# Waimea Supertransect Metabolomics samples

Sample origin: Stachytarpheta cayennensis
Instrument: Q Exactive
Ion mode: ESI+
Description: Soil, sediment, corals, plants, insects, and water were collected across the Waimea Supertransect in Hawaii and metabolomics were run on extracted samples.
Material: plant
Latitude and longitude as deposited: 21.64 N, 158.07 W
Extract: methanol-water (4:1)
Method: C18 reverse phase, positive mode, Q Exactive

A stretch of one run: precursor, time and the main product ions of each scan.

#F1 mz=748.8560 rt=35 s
m_z <- c(90.9772, 158.9642, 169.9859, 190.0515, 204.9571, 226.9516, 237.9750, 244.0239, 272.9445, 340.9324, 362.9261, 408.9195)
i <- c(679, 529, 70, 34, 161, 999, 21, 33, 561, 123, 62, 189)

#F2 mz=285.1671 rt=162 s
m_z <- c(189.0117, 253.0723, 253.1046, 267.1564, 285.1675)
i <- c(9, 12, 55, 109, 999)

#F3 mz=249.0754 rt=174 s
m_z <- c(91.0550, 105.0704, 107.0497, 119.0495, 133.0648, 147.0439, 147.0805, 161.0602, 165.0551, 179.0705, 189.0550, 203.0707, 207.0654, 217.0509, 221.0812, 225.9147, 231.0626, 249.0746)
i <- c(88, 102, 74, 83, 148, 150, 106, 314, 82, 158, 412, 314, 999, 105, 128, 82, 93, 765)

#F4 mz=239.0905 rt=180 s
m_z <- c(81.0705, 95.0495, 105.0341, 105.0701, 109.0654, 111.0446, 119.0858, 123.0448, 147.0805, 161.0961, 175.0751, 179.0703, 179.1066, 193.0862, 207.1022, 221.0808, 221.1173, 239.0900)
i <- c(227, 216, 318, 249, 329, 199, 202, 205, 302, 247, 269, 202, 279, 277, 211, 228, 233, 999)

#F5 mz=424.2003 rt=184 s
m_z <- c(86.0719, 87.0798, 130.0653, 204.1137, 214.0985, 232.1075, 236.1385, 238.7354, 242.0936, 260.1043, 266.9970, 277.1289, 279.1452, 330.1259, 343.1552, 389.1639, 406.1895, 424.1996)
i <- c(585, 26, 125, 50, 29, 32, 35, 20, 64, 30, 19, 39, 24, 41, 24, 25, 46, 999)

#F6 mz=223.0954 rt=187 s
m_z <- c(79.0552, 95.0499, 105.0704, 107.0497, 109.0289, 121.0650, 131.0861, 135.0441, 135.0808, 149.0963, 159.0807, 163.0389, 163.0756, 176.9811, 177.0911, 199.9968, 205.0860, 223.0954)
i <- c(238, 230, 179, 453, 614, 302, 238, 263, 269, 238, 239, 242, 378, 298, 481, 257, 511, 999)

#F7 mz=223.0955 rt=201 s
m_z <- c(79.0551, 93.0706, 95.0498, 107.0493, 107.0861, 109.0287, 109.0656, 121.0651, 131.0860, 135.0808, 159.0806, 163.0756, 163.1119, 176.9815, 177.0911, 199.9978, 205.0862, 223.0930)
i <- c(64, 62, 79, 93, 62, 73, 66, 113, 71, 88, 77, 101, 89, 78, 109, 63, 130, 999)

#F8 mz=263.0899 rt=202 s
m_z <- c(81.0707, 91.0549, 109.0650, 129.0706, 145.1022, 161.0595, 173.1078, 175.0754, 199.0758, 203.0702, 203.1068, 204.1391, 217.0858, 231.0643, 237.9084, 245.0795, 245.1173, 263.0900)
i <- c(49, 58, 48, 68, 57, 57, 48, 49, 47, 104, 73, 59, 73, 51, 68, 121, 75, 999)

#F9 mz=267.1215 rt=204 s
m_z <- c(83.0498, 91.0547, 93.0703, 99.0446, 105.0702, 109.0652, 111.0445, 161.0601, 161.0962, 165.0910, 189.0916, 220.9067, 221.1178, 231.1011, 231.1392, 235.0949, 249.1107, 267.1210)
i <- c(84, 67, 85, 64, 62, 77, 66, 65, 72, 74, 81, 134, 71, 80, 65, 123, 122, 999)

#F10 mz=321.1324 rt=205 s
m_z <- c(85.0289, 91.0548, 93.0705, 97.0653, 105.0705, 107.0495, 109.0651, 117.0703, 137.0599, 159.0803, 175.0750, 257.1169, 275.0913, 285.1142, 303.0873, 303.1214, 303.1563, 321.1314)
i <- c(41, 41, 34, 39, 47, 36, 56, 45, 35, 54, 33, 35, 32, 34, 42, 87, 47, 999)

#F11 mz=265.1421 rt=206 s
m_z <- c(91.0547, 109.0657, 115.0394, 121.0648, 131.0858, 137.0458, 145.0649, 159.0810, 175.0760, 187.0760, 201.0918, 205.0506, 205.0867, 219.0656, 233.0451, 247.0942, 247.1325, 265.1414)
i <- c(51, 51, 65, 58, 48, 54, 57, 91, 46, 76, 77, 49, 77, 57, 93, 98, 46, 999)

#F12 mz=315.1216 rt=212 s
m_z <- c(87.0449, 115.0394, 125.0237, 165.0704, 167.0854, 175.0282, 181.1012, 185.0966, 199.0756, 209.0965, 213.0923, 227.1069, 237.0925, 255.1022, 269.1172, 273.1125, 297.1136, 315.1212)
i <- c(200, 999, 134, 174, 211, 137, 159, 140, 143, 212, 161, 213, 225, 207, 240, 134, 317, 572)
